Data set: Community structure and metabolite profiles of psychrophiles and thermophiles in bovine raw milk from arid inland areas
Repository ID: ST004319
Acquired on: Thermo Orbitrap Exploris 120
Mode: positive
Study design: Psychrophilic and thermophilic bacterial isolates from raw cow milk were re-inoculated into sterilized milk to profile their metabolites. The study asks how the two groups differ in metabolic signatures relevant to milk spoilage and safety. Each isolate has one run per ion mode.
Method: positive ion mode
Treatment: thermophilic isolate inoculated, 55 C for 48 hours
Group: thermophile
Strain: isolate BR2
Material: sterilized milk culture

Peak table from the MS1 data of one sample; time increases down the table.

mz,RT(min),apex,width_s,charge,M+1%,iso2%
662.5042,5.99,4.7e4,1,-,-,-
374.3431,5.99,1.2e5,25,-,-,-
352.3222,5.99,7.6e4,6,-,-,-
112.5200,5.99,6.2e4,8,-,-,-
231.1247,5.99,5.3e4,9,-,-,-
195.1386,5.99,4.7e4,3,-,-,-
235.1337,6.00,2.5e5,4,-,-,-
234.1628,6.00,1.7e5,2,-,-,-
344.3534,6.00,3.5e5,3,1,25,-
388.3436,6.00,1.5e5,4,-,-,-
410.3259,6.00,1.0e5,4,-,-,-
290.2853,6.00,7.5e4,3,-,-,-
624.9423,6.00,5.0e4,4,-,-,-
500.3811,6.00,4.8e4,2,-,-,-
766.5612,6.00,5.5e4,9,-,-,-
318.2414,6.00,5.0e4,2,-,-,-
263.2378,6.00,4.6e4,8,-,-,-
595.9220,6.00,4.6e4,4,-,-,-
257.1157,6.01,1.7e5,3,-,-,-
285.2047,6.01,8.0e4,3,-,-,-
448.8377,6.01,6.9e4,4,-,-,-
236.1370,6.01,5.1e4,2,-,-,-
394.3391,6.01,5.0e4,6,-,-,-
140.0685,6.01,1.9e5,18,-,-,-
909.5451,6.01,5.9e4,14,-,-,-
354.7476,6.01,5.8e4,3,-,-,-
426.3229,6.02,2.1e5,3,-,-,-
219.1751,6.02,1.3e5,3,-,-,-
278.2487,6.02,8.4e4,4,-,-,-
709.4802,6.02,5.9e4,3,-,-,-
584.4389,6.02,5.2e4,3,-,-,-
184.0021,6.02,5.0e4,3,-,-,-
412.3283,6.02,4.6e4,1,-,-,-
402.3591,6.02,2.1e5,3,1,31,-
398.3274,6.02,1.7e5,5,2,47,-
344.2803,6.02,1.5e5,3,-,-,-
230.2486,6.02,5.6e4,26,-,-,-
235.1700,6.02,5.6e4,6,-,-,-
274.0931,6.02,5.0e4,4,-,-,-
662.6074,6.02,4.7e4,2,-,-,-
327.2290,6.03,1.2e5,3,-,-,-
448.3361,6.03,1.2e5,4,-,-,-
320.2592,6.03,7.0e4,2,-,-,-
283.1467,6.03,5.8e4,2,-,-,-
330.2504,6.03,5.3e4,1,-,-,-
314.3429,6.03,4.8e4,3,-,-,-
355.0710,6.03,6.3e4,12,-,-,-
270.2437,6.03,5.7e4,6,-,-,-
795.6479,6.03,5.6e4,6,-,-,-
741.5275,6.03,5.3e4,4,-,-,-
101.5090,6.03,5.1e4,3,-,-,-
307.2258,6.03,5.1e4,2,-,-,-
540.4126,6.03,4.7e4,5,-,-,-
516.0465,6.04,5.0e5,3,1,24,-
268.3007,6.04,1.3e5,3,-,-,-
426.8246,6.04,9.3e4,3,-,-,-
666.9926,6.04,9.3e4,6,-,-,-
285.2992,6.04,5.5e4,9,-,-,-
401.3469,6.04,5.5e4,12,-,-,-
360.2521,6.04,5.4e4,1,-,-,-
432.2393,6.04,1.6e5,3,-,-,-
300.2906,6.04,9.0e4,6,-,-,-
487.2991,6.05,1.1e5,27,-,-,-
258.2798,6.05,9.7e4,17,-,-,-
358.3695,6.05,9.1e4,3,-,-,-
526.2945,6.05,6.0e4,4,-,-,-
540.9042,6.05,4.6e4,3,-,-,-
129.1278,6.05,1.8e5,2,-,-,-
749.5267,6.05,1.6e5,3,1,52,-
341.1581,6.05,8.5e4,2,-,-,-
345.9396,6.05,6.3e4,3,-,-,-
292.2263,6.05,6.0e4,8,-,-,-
705.5254,6.05,5.1e4,4,-,-,-
614.4860,6.05,4.9e4,13,-,-,-
332.3324,6.06,4.1e5,2,1,24,-
265.1806,6.06,4.9e4,2,-,-,-
537.6181,6.06,4.8e4,2,-,-,-
125.0843,6.06,5.5e4,4,-,-,-
244.2278,6.07,5.9e4,3,-,-,-
203.1438,6.07,5.8e4,1,-,-,-
315.1963,6.07,5.1e4,6,-,-,-
354.3014,6.07,4.6e5,3,2,35,-
293.2122,6.07,2.2e5,4,1,22,-
254.2487,6.07,5.1e4,2,-,-,-
689.0064,6.07,4.9e4,4,-,-,-
313.2386,6.08,1.4e5,4,-,-,-
495.3018,6.08,8.1e4,19,-,-,-
924.5357,6.08,7.3e4,14,-,-,-
302.2698,6.08,5.7e4,7,-,-,-
332.0961,6.08,5.0e4,5,-,-,-
739.5390,6.08,6.3e4,9,-,-,-
700.6471,6.08,6.2e4,5,-,-,-
275.2016,6.08,6.2e4,4,-,-,-
398.3872,6.08,4.9e4,12,-,-,-
109.1015,6.08,4.7e4,3,-,-,-
335.2206,6.09,2.5e5,4,1,16,-
249.1834,6.09,1.7e5,2,-,-,-
502.2947,6.09,1.4e5,5,-,-,-
315.1214,6.09,1.2e5,2,-,-,-
478.2944,6.09,8.7e4,8,-,-,-
281.2483,6.09,6.2e4,7,-,-,-
904.5689,6.09,5.8e4,6,-,-,-
745.5016,6.09,5.7e4,5,-,-,-
300.3272,6.09,5.2e4,3,-,-,-
145.9859,6.09,6.4e4,8,-,-,-
763.5167,6.09,6.3e4,2,-,-,-
280.0975,6.09,4.8e4,4,-,-,-
218.1547,6.10,9.2e4,2,-,-,-
702.2502,6.10,6.7e4,3,-,-,-
812.6172,6.10,6.7e4,15,-,-,-
591.4991,6.10,5.3e4,3,-,-,-
932.5636,6.10,5.2e4,4,-,-,-
253.1807,6.10,4.9e4,4,-,-,-
330.3013,6.10,2.9e5,3,1,23,-
227.2013,6.10,2.1e5,3,-,-,-
423.2001,6.10,2.0e5,5,1,30,-
170.0969,6.10,1.3e5,14,-,-,-
504.3252,6.10,9.2e4,19,-,-,-
341.1950,6.10,8.5e4,2,-,-,-
446.2761,6.10,8.1e4,4,-,-,-
283.2640,6.10,7.1e4,15,-,-,-
143.0343,6.10,4.7e4,2,-,-,-
123.0808,6.11,1.1e5,4,-,-,-
372.3481,6.11,1.0e5,5,-,-,-
482.3258,6.11,9.1e4,14,-,-,-
121.0288,6.11,7.1e4,2,-,-,-
198.1859,6.11,6.9e4,4,-,-,-
110.0086,6.11,6.5e4,3,-,-,-
692.5195,6.11,6.4e4,14,-,-,-
149.0601,6.11,2.5e5,3,-,-,-
478.3232,6.11,1.7e5,2,1,37,-
800.6176,6.11,6.6e4,5,-,-,-
625.4448,6.11,4.9e4,3,-,-,-
718.5358,6.12,1.1e5,21,-,-,-
449.3729,6.12,1.0e5,2,-,-,-
356.3902,6.12,7.7e4,3,-,-,-
702.5080,6.12,6.1e4,16,-,-,-
150.0271,6.12,5.6e4,10,-,-,-
774.6404,6.12,5.2e4,3,-,-,-
231.1248,6.12,5.1e4,4,-,-,-
274.0931,6.12,5.0e4,1,-,-,-
785.5876,6.12,4.7e4,4,-,-,-
284.3320,6.12,3.7e5,4,1,22,-
518.4071,6.12,3.0e5,2,1,35,-
337.1060,6.12,1.5e5,2,-,-,-
194.1262,6.12,8.2e4,3,-,-,-
734.5711,6.12,6.2e4,12,-,-,-
418.2452,6.13,1.2e5,5,-,-,-
573.9086,6.13,1.0e5,9,-,-,-
614.4858,6.13,8.8e4,6,-,-,-
329.0064,6.13,8.0e4,3,-,-,-
766.5618,6.13,6.8e4,6,-,-,-
593.4438,6.13,6.7e4,9,-,-,-
316.2256,6.13,6.5e4,1,-,-,-
468.3903,6.13,4.8e4,3,-,-,-
656.6210,6.13,4.7e4,2,-,-,-
446.4213,6.13,2.1e5,3,1,33,-
112.0209,6.13,1.1e5,7,-,-,-
318.0992,6.13,1.0e5,2,-,-,-
740.0396,6.13,6.4e4,4,-,-,-
762.0527,6.13,5.7e4,3,-,-,-
253.1807,6.13,5.5e4,2,-,-,-
556.4437,6.14,5.9e4,4,-,-,-
294.2430,6.14,5.6e4,1,-,-,-
529.8821,6.14,1.1e5,10,-,-,-
104.1073,6.14,6.6e4,3,-,-,-
219.1751,6.14,6.6e4,5,-,-,-
111.1171,6.15,1.6e5,3,-,-,-
509.2802,6.15,1.0e5,12,-,-,-
417.2416,6.15,6.5e4,17,-,-,-
846.6534,6.15,6.1e4,6,-,-,-
811.6712,6.15,5.9e4,2,-,-,-
209.1543,6.15,5.8e4,7,-,-,-
383.2046,6.15,5.3e4,7,-,-,-
126.0553,6.15,4.9e4,2,-,-,-
537.5364,6.15,6.7e4,3,-,-,-
769.5577,6.15,5.6e4,3,-,-,-
325.2177,6.15,5.4e4,3,-,-,-
355.2474,6.15,5.1e4,3,-,-,-
384.3711,6.15,4.9e4,2,-,-,-
199.1700,6.15,1.5e5,3,-,-,-
302.2696,6.15,1.3e5,3,-,-,-
923.5310,6.15,1.0e5,4,-,-,-
102.1280,6.15,7.7e4,13,-,-,-
824.6561,6.15,7.6e4,11,-,-,-
835.6684,6.15,7.6e4,15,-,-,-
223.1700,6.15,7.1e4,5,-,-,-
445.3421,6.15,7.1e4,3,-,-,-
280.0971,6.15,6.5e4,5,-,-,-
707.3932,6.16,2.8e5,18,-,-,-
532.3571,6.16,2.6e5,14,-,-,-
312.3633,6.16,1.7e5,2,-,-,-
571.4313,6.16,1.4e5,3,2,57,-
527.9058,6.16,1.2e5,9,-,-,-
622.9667,6.16,1.2e5,3,-,-,-
669.4715,6.16,8.0e4,2,-,-,-
690.9820,6.16,6.8e4,4,-,-,-
323.2216,6.16,5.2e4,3,-,-,-
143.0820,6.16,4.7e4,2,-,-,-
509.2371,6.16,2.5e5,3,1,30,-
